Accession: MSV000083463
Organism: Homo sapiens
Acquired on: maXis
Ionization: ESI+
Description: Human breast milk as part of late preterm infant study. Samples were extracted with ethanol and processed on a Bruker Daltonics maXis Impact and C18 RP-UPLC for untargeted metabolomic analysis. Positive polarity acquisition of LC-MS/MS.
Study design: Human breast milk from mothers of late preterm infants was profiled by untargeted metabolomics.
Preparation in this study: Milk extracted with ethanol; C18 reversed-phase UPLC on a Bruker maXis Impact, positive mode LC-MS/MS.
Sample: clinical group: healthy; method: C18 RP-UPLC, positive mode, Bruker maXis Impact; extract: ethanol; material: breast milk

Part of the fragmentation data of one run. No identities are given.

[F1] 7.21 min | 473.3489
TALL, over 30%:
322.2262 217.1266 359.2106 322.7266 303.1834 112.0284 223.0471
MEDIUM, 10 to 30%:
149.0115 377.2214 285.1733 226.1307 131.0010
SHORT, up to 10%:
304.1865 323.2284 167.0203 285.2392 267.1603 360.2149

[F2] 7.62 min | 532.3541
TALL, over 30%:
375.1723 431.2325
MEDIUM, 10 to 30%:
319.1106 487.2946 432.2324 376.1752
SHORT, up to 10%:
532.3607 488.2985 263.0480

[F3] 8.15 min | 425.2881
TALL, over 30%:
425.2861
MEDIUM, 10 to 30%:
365.1056
SHORT, up to 10%:
366.1050

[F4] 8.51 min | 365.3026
TALL, over 30%:
321.2131 339.2219

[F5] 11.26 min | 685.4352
TALL, over 30%:
685.4363
SHORT, up to 10%:
671.1187

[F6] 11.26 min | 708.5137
TALL, over 30%:
607.3901 663.4527 551.3276 495.2645 664.4598 608.3947 552.3312
MEDIUM, 10 to 30%:
496.2712 609.3997 665.4567
SHORT, up to 10%:
639.4859 439.2005 553.3411 640.4956 497.2822

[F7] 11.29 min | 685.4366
TALL, over 30%:
685.4357
